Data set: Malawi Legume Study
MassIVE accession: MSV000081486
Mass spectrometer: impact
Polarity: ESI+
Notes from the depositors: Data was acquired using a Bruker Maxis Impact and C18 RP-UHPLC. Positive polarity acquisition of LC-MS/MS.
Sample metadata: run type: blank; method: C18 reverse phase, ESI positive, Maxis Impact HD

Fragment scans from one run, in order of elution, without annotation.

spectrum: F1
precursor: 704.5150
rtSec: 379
peaks:
  120.966: 47
  124.999: 118
  184.073: 999
  191.107: 51
  199.058: 58
  223.131: 54
  302.019: 49
  323.308: 52
  430.845: 51
  463.758: 82
  563.422: 56
  563.505: 397
  564.391: 47
  564.500: 156
  565.510: 69
  566.536: 47
  567.581: 73
  644.010: 206
  645.007: 82
  645.060: 58
  660.518: 60
  702.324: 56

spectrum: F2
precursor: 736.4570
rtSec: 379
peaks:
  184.073: 999
  185.074: 48
  680.531: 24
  689.475: 26
  734.567: 331
  736.455: 140

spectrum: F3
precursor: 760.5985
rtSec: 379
peaks:
  124.994: 28
  127.149: 34
  184.073: 999
  185.076: 46
  186.075: 38
  250.936: 30
  321.240: 28
  415.272: 36
  427.156: 30
  471.262: 32
  546.354: 45
  575.490: 26
  608.829: 26
  610.869: 32
  611.775: 32
  649.832: 26
  665.946: 29
  671.906: 28
  736.508: 30
  757.535: 28
  758.562: 37
  760.587: 280

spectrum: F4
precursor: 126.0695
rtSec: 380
peaks:
  84.958: 428
  97.054: 321
  102.959: 374
  108.044: 285
  114.970: 374
  124.088: 392
  126.066: 999

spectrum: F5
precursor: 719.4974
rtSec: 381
peaks:
  86.096: 78
  100.113: 165
  169.086: 74
  184.075: 95
  216.906: 95
  239.230: 91
  272.972: 105
  282.046: 88
  369.268: 84
  416.855: 98
  520.527: 78
  553.836: 91
  569.978: 125
  577.513: 128
  612.800: 95
  621.966: 115
  655.130: 95
  677.020: 98
  677.451: 128
  678.431: 88
  717.213: 91
  719.488: 999

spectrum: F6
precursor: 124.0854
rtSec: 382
peaks:
  83.051: 14
  84.042: 18
  90.950: 11
  113.959: 19
  119.950: 16
  124.086: 999

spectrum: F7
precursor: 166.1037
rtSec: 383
peaks:
  84.041: 66
  84.959: 301
  102.970: 140
  107.060: 82
  124.088: 999
  125.072: 156
  125.991: 70
  138.101: 78
  149.085: 78
  150.067: 133
  162.007: 94

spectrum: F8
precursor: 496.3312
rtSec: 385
peaks:
  99.080: 66
  118.094: 64
  183.103: 56
  186.121: 48
  217.083: 54
  219.212: 52
  265.145: 70
  311.254: 62
  313.278: 130
  355.093: 81
  362.929: 91
  379.221: 46
  382.174: 46
  394.250: 46
  414.139: 46
  460.073: 52
  464.747: 54
  493.287: 68
  493.825: 48
  493.941: 70
  494.275: 74
  496.330: 999

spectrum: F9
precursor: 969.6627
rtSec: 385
peaks:
  184.072: 57
  229.057: 82
  268.957: 55
  435.758: 65
  445.335: 76
  490.939: 68
  655.261: 82
  657.881: 74
  677.280: 60
  678.842: 71
  715.120: 57
  741.120: 63
  846.016: 60
  866.203: 65
  901.120: 71
  915.845: 65
  964.734: 139
  965.588: 57
  965.696: 153
  966.723: 104
  967.417: 65
  969.659: 999

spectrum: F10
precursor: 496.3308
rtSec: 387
peaks:
  88.038: 153
  106.051: 202
  162.104: 91
  173.020: 69
  177.115: 75
  188.097: 98
  191.074: 134
  201.041: 62
  219.997: 82
  236.953: 88
  244.168: 95
  273.829: 69
  313.268: 163
  322.098: 108
  327.211: 78
  468.921: 75
  471.111: 91
  479.325: 75
  480.268: 114
  486.330: 69
  493.287: 65
  496.330: 999

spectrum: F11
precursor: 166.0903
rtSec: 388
peaks:
  83.032: 86
  84.962: 65
  108.054: 79
  124.065: 104
  124.087: 999
  125.078: 223
  126.086: 101
  148.085: 86
  149.020: 72

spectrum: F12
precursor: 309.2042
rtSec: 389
peaks:
  80.946: 115
  83.087: 69
  89.058: 91
  104.006: 75
  125.091: 97
  137.056: 106
  149.135: 85
  195.111: 57
  199.961: 91
  208.178: 69
  211.091: 66
  213.112: 63
  218.871: 66
  233.076: 75
  249.113: 72
  286.826: 66
  307.090: 78
  309.202: 999

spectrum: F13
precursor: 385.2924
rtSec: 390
peaks:
  102.019: 40
  157.078: 42
  237.083: 49
  253.109: 40
  325.171: 36
  327.163: 42
  367.351: 69
  383.266: 63
  385.290: 999

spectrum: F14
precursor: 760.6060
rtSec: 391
peaks:
  146.981: 35
  184.040: 42
  184.075: 999
  184.106: 34
  185.073: 57
  222.976: 30
  265.064: 25
  300.921: 31
  377.100: 35
  451.355: 25
  568.134: 26
  573.468: 30
  574.511: 33
  645.017: 33
  669.121: 34
  671.881: 31
  673.439: 33
  756.577: 60
  757.126: 33
  757.393: 25
  758.549: 48
  758.596: 33

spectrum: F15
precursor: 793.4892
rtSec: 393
peaks:
  126.949: 69
  154.991: 64
  168.037: 80
  185.036: 80
  195.967: 61
  262.148: 69
  325.032: 66
  356.167: 66
  371.228: 75
  378.260: 64
  422.038: 66
  477.173: 69
  503.224: 64
  538.520: 80
  569.071: 72
  688.655: 80
  689.460: 102
  747.490: 213
  753.053: 64
  775.029: 77
  789.543: 199
  793.492: 999

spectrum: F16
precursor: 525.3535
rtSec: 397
peaks:
  81.031: 101
  108.056: 85
  186.120: 91
  193.144: 83
  215.149: 67
  221.131: 101
  237.195: 104
  283.172: 72
  291.214: 85
  297.973: 80
  315.287: 104
  339.285: 140
  341.211: 85
  341.305: 510
  342.308: 160
  422.287: 93
  508.310: 158
  509.334: 75
  509.406: 432
  514.357: 135
  514.868: 91
  525.352: 999

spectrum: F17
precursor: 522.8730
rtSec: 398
peaks:
  77.060: 423
  106.032: 397
  117.092: 589
  155.139: 307
  166.089: 500
  175.141: 768
  186.127: 948
  211.088: 295
  232.843: 269
  238.889: 282
  244.155: 333
  254.963: 320
  327.208: 333
  339.289: 307
  341.307: 999
  391.952: 487
  418.067: 333
  427.003: 371
  441.323: 295
  507.047: 295
  509.433: 359
  519.316: 359

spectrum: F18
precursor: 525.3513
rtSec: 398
peaks:
  106.047: 91
  111.118: 79
  133.077: 79
  164.933: 71
  175.128: 82
  211.026: 68
  273.184: 76
  327.201: 110
  331.201: 88
  340.289: 74
  341.163: 68
  341.305: 441
  354.300: 68
  356.286: 71
  377.951: 96
  396.716: 195
  421.303: 71
  431.052: 108
  509.360: 71
  509.421: 141
  523.185: 99
  525.349: 999

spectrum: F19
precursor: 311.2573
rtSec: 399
peaks:
  83.062: 79
  110.072: 97
  139.113: 64
  139.147: 67
  149.128: 55
  171.086: 73
  181.085: 118
  196.068: 88
  199.015: 76
  230.143: 58
  270.272: 94
  272.143: 82
  282.141: 52
  295.234: 67
  309.128: 94
  309.219: 76
  309.242: 97
  311.253: 999

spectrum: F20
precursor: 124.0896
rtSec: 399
peaks:
  83.059: 38
  84.045: 18
  102.018: 32
  107.061: 24
  121.000: 21
  124.087: 999

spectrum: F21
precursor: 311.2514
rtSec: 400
peaks:
  80.945: 77
  108.994: 55
  121.103: 69
  123.944: 130
  149.000: 42
  149.059: 53
  165.051: 50
  195.927: 58
  196.029: 61
  243.938: 61
  253.179: 45
  275.202: 61
  285.943: 50
  286.942: 45
  309.299: 58
  311.255: 999

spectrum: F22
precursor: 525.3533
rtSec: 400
peaks:
  88.044: 102
  106.051: 142
  117.093: 57
  139.112: 59
  173.018: 64
  175.130: 89
  177.111: 59
  186.122: 71
  187.121: 61
  220.918: 59
  327.198: 75
  339.293: 68
  341.301: 226
  354.296: 57
  393.982: 47
  399.224: 68
  421.288: 102
  489.453: 47
  508.301: 104
  509.413: 85
  517.797: 50
  525.349: 999

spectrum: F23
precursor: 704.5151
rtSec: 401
peaks:
  86.095: 47
  127.119: 34
  137.132: 40
  184.073: 999
  185.077: 107
  188.100: 34
  195.007: 56
  239.238: 54
  241.114: 32
  282.282: 32
  322.970: 34
  466.883: 39
  544.158: 32
  563.414: 39
  563.500: 342
  564.515: 154
  565.511: 62
  566.557: 77
  571.813: 49
  593.042: 40
  683.797: 39
  702.431: 37

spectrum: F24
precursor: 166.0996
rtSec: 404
peaks:
  83.062: 84
  84.956: 99
  109.004: 52
  112.965: 52
  124.087: 999
  125.080: 94
  151.097: 50
  154.808: 47
  166.098: 987

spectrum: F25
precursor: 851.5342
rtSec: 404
peaks:
  105.006: 83
  194.997: 55
  283.015: 55
  284.143: 107
  305.174: 69
  337.101: 62
  539.848: 57
  738.609: 57
  751.080: 81
  782.574: 74
  803.135: 55
  805.525: 138
  806.517: 57
  807.533: 76
  812.079: 59
  835.241: 62
  847.586: 85
  848.558: 90
  849.411: 62
  849.612: 52
  849.857: 83
  851.538: 999

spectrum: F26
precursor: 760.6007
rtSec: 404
peaks:
  86.099: 32
  125.001: 33
  140.068: 22
  184.073: 999
  185.078: 97
  395.970: 21
  465.272: 23
  470.051: 21
  470.143: 26
  505.343: 21
  551.508: 26
  552.504: 51
  697.476: 23
  757.489: 23
  757.563: 47

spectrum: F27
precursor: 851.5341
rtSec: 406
peaks:
  86.090: 45
  87.042: 87
  140.065: 45
  155.013: 49
  244.949: 49
  254.148: 47
  277.167: 47
  459.249: 45
  476.303: 47
  505.244: 41
  510.258: 45
  519.266: 58
  545.596: 58
  576.509: 43
  613.667: 41
  805.529: 83
  806.529: 79
  808.002: 47
  847.575: 144
  848.575: 87
  849.292: 45
  851.534: 999

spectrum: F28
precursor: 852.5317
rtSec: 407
peaks:
  108.954: 542
  169.070: 371
  186.134: 457
  222.971: 300
  284.169: 371
  285.133: 428
  311.196: 500
  317.948: 428
  339.141: 399
  395.300: 314
  434.294: 514
  451.217: 399
  475.361: 371
  483.879: 314
  512.924: 371
  552.530: 314
  575.452: 314
  603.508: 343
  685.725: 314
  805.527: 928
  849.545: 343
  852.526: 999

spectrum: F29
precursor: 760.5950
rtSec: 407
peaks:
  86.097: 32
  95.082: 26
  124.909: 35
  183.943: 28
  184.000: 31
  184.073: 999
  185.074: 92
  235.965: 23
  343.934: 27
  357.980: 27
  404.938: 30
  448.934: 30
  470.860: 29
  574.491: 30
  577.152: 26
  601.894: 40
  641.158: 27
  756.537: 44
  757.562: 72
  758.370: 29
  758.545: 44
  760.587: 552

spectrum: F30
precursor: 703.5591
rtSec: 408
peaks:
  124.972: 28
  125.000: 63
  135.121: 32
  140.069: 45
  184.024: 30
  184.074: 999
  186.081: 37
  195.970: 27
  268.258: 27
  275.951: 45
  294.277: 59
  294.898: 28
  310.143: 27
  313.269: 54
  385.885: 27
  453.190: 28
  500.874: 27
  563.504: 582
  564.456: 46
  564.506: 237
  643.913: 30
  701.498: 40

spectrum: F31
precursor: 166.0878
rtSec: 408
peaks:
  84.961: 75
  107.059: 200
  110.105: 122
  120.079: 61
  124.057: 98
  124.087: 999
  125.019: 64
  125.071: 54
  125.092: 78
  125.988: 176
  148.091: 220
  149.066: 85

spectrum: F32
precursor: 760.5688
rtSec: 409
peaks:
  125.000: 56
  140.070: 27
  146.978: 58
  167.944: 21
  184.073: 999
  185.076: 46
  235.034: 27
  239.253: 27
  262.894: 25
  337.103: 21
  345.984: 23
  428.162: 21
  551.479: 22
  574.494: 30
  698.481: 22
  744.258: 21
  757.562: 37
  758.573: 55
  760.580: 252

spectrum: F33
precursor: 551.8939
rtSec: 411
peaks:
  97.091: 281
  99.080: 340
  110.103: 310
  117.091: 999
  127.016: 281
  157.102: 281
  159.141: 233
  170.023: 271
  173.023: 291
  175.131: 252
  233.175: 291
  244.164: 242
  273.184: 252
  273.695: 601
  274.186: 466
  302.183: 281
  338.095: 262
  378.946: 310
  387.227: 223
  452.931: 378
  473.830: 310
  543.880: 252

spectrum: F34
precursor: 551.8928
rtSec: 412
peaks:
  81.035: 156
  117.090: 999
  123.081: 251
  157.112: 141
  169.042: 135
  175.134: 191
  183.114: 146
  186.125: 251
  215.147: 412
  233.178: 391
  244.165: 351
  257.135: 135
  257.246: 161
  274.192: 135
  291.212: 216
  302.186: 141
  360.944: 196
  379.231: 141
  470.298: 166
  503.930: 166
  542.858: 181
  547.750: 291

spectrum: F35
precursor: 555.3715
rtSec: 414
peaks:
  111.082: 585
  115.071: 512
  135.004: 512
  138.054: 999
  172.124: 585
  186.924: 877
  194.984: 633
  216.917: 439
  251.116: 755
  269.116: 658
  271.137: 682
  307.108: 512
  327.194: 463
  337.096: 439
  338.126: 439
  385.117: 463
  438.101: 536
  442.897: 487
  479.322: 536
  511.073: 487
  543.881: 755
  548.822: 512

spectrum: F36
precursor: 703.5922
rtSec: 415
peaks:
  83.060: 25
  104.105: 45
  125.000: 54
  184.074: 999
  185.077: 39
  225.911: 23
  282.291: 23
  294.280: 43
  325.255: 27
  327.838: 32
  430.921: 30
  472.767: 27
  560.531: 33
  563.450: 41
  563.507: 481
  563.596: 35
  564.505: 149
  566.505: 38
  644.029: 34
  700.478: 31
  701.545: 38
  703.585: 115

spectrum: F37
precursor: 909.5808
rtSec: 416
peaks:
  87.043: 63
  146.981: 87
  151.122: 75
  175.096: 72
  299.151: 93
  318.052: 87
  344.086: 72
  357.187: 66
  441.241: 75
  505.173: 66
  514.953: 69
  529.771: 63
  641.084: 99
  647.383: 66
  712.738: 81
  752.216: 75
  780.974: 87
  782.566: 84
  863.575: 171
  864.561: 120
  906.630: 147
  909.585: 999

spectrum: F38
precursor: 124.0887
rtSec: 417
peaks:
  83.061: 24
  84.043: 38
  124.087: 999

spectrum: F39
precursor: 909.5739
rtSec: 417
peaks:
  87.046: 129
  110.020: 55
  132.942: 37
  207.005: 38
  275.001: 38
  465.379: 37
  471.942: 35
  725.568: 45
  771.238: 40
  786.757: 48
  795.758: 37
  823.540: 43
  856.474: 49
  863.578: 100
  864.581: 48
  867.407: 72
  897.479: 37
  905.578: 52
  905.623: 109
  906.620: 83
  907.660: 55
  909.574: 999

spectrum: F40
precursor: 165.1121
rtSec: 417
peaks:
  78.907: 65
  107.060: 68
  108.046: 49
  124.087: 999
  125.082: 83
  135.098: 65
  149.087: 52
  162.009: 98
  165.113: 298

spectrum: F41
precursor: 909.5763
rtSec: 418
peaks:
  87.042: 46
  168.078: 53
  281.004: 84
  315.120: 62
  406.198: 49
  411.027: 40
  413.104: 84
  487.336: 40
  534.920: 44
  575.166: 46
  635.233: 44
  714.786: 55
  737.239: 66
  751.911: 44
  843.868: 40
  863.568: 201
  864.580: 119
  865.566: 51
  905.627: 62
  906.494: 42
  906.606: 40
  909.576: 999

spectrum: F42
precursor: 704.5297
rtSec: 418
peaks:
  81.071: 44
  184.073: 999
  192.901: 26
  226.952: 25
  294.276: 49
  313.272: 29
  315.287: 25
  324.921: 28
  326.279: 22
  481.162: 23
  563.501: 440
  564.213: 25
  564.510: 229
  565.521: 52
  566.559: 54
  620.890: 24
  627.216: 21
  701.664: 21
  702.556: 21

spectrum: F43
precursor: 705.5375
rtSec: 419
peaks:
  95.085: 33
  104.104: 30
  110.102: 23
  122.928: 24
  184.073: 999
  184.103: 26
  185.074: 77
  186.069: 22
  221.085: 23
  294.281: 31
  311.885: 24
  488.813: 25
  554.932: 31
  562.531: 26
  563.502: 440
  564.505: 150
  565.518: 59
  566.555: 43
  568.586: 42
  644.018: 37
  703.579: 194
  705.538: 104

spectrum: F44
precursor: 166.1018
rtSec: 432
peaks:
  82.064: 49
  83.061: 37
  84.065: 48
  84.959: 41
  107.059: 46
  123.091: 36
  124.086: 999
  125.086: 117
  138.068: 37
  150.060: 32
  162.006: 48

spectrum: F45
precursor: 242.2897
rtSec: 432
peaks:
  97.099: 49
  106.952: 55
  116.976: 52
  174.101: 66
  186.066: 69
  200.062: 147
  205.153: 58
  242.286: 999

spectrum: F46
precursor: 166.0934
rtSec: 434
peaks:
  80.947: 45
  84.961: 82
  88.953: 45
  124.087: 999
  125.086: 114
  126.070: 45
  148.086: 140

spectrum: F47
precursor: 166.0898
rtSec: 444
peaks:
  83.060: 58
  84.044: 42
  84.958: 40
  107.061: 34
  124.085: 999
  125.079: 126
  126.088: 38
  148.087: 68
  150.068: 50

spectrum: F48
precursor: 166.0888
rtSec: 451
peaks:
  83.059: 47
  107.057: 107
  124.059: 71
  124.086: 999
  125.087: 173
  143.976: 65
  144.964: 55
  148.088: 78
  149.074: 68

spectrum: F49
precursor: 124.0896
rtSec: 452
peaks:
  83.053: 7
  107.058: 11
  124.087: 999

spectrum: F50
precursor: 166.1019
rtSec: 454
peaks:
  82.016: 17
  83.057: 23
  84.043: 42
  88.076: 16
  107.058: 42
  108.064: 24
  121.061: 17
  124.051: 25
  124.085: 386
  125.082: 52
  148.069: 18
  148.090: 71
  150.062: 25
  166.098: 999

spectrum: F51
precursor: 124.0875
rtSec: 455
peaks:
  83.059: 19
  124.086: 999

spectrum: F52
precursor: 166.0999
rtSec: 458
peaks:
  80.948: 36
  84.041: 28
  107.062: 34
  123.013: 43
  123.051: 28
  124.087: 703
  125.071: 147
  148.070: 34
  148.087: 27
  166.097: 999

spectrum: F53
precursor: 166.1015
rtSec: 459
peaks:
  81.041: 34
  111.052: 14
  111.092: 16
  120.080: 22
  124.087: 346
  125.079: 44
  125.110: 16
  125.987: 16
  126.079: 25
  137.064: 15
  148.062: 18
  148.082: 41
  149.068: 13
  151.010: 19
  151.095: 19
  166.098: 999

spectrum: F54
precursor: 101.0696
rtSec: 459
peaks:
  83.090: 44
  101.070: 999

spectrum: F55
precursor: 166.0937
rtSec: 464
peaks:
  80.948: 40
  83.060: 46
  108.003: 42
  123.092: 51
  124.086: 999
  125.068: 187
  125.087: 60
  148.089: 40
  149.073: 35
  151.012: 49

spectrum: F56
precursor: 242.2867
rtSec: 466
peaks:
  81.045: 94
  87.976: 62
  103.079: 68
  124.114: 77
  161.101: 56
  188.137: 82
  201.074: 53
  214.097: 59
  219.192: 47
  242.284: 999

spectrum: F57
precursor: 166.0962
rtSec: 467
peaks:
  81.038: 31
  121.974: 35
  122.088: 32
  123.085: 38
  124.048: 49
  124.087: 999
  125.089: 166
  141.066: 35
  148.087: 124
  149.029: 41
  166.096: 968

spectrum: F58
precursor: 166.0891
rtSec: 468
peaks:
  84.043: 32
  85.040: 26
  124.087: 999
  125.071: 38
  125.088: 75
  136.099: 39
  148.095: 44
  149.067: 24
  163.007: 45

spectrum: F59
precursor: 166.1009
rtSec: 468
peaks:
  81.041: 29
  83.068: 19
  84.043: 24
  123.054: 20
  124.050: 19
  124.087: 682
  125.088: 75
  139.085: 22
  148.091: 52
  149.091: 21
  150.076: 34
  163.213: 15
  166.098: 999

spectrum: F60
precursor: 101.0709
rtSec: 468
peaks:
  83.086: 144
  101.071: 999

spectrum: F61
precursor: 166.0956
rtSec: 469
peaks:
  84.046: 17
  106.034: 16
  107.060: 37
  123.094: 44
  124.046: 28
  124.087: 691
  125.087: 65
  131.052: 19
  148.088: 65
  166.097: 999

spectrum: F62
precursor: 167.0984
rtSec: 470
peaks:
  81.042: 46
  82.026: 55
  84.047: 76
  85.038: 92
  109.041: 71
  124.088: 999
  125.078: 105
  126.070: 213
  150.049: 55
  151.009: 39
  151.037: 66
  167.095: 165

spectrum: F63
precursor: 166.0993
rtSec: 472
peaks:
  84.046: 31
  107.055: 20
  110.124: 58
  111.067: 38
  123.081: 29
  124.057: 21
  124.087: 856
  125.079: 91
  126.058: 44
  126.075: 26
  148.087: 115
  149.080: 31
  150.055: 30
  166.097: 999
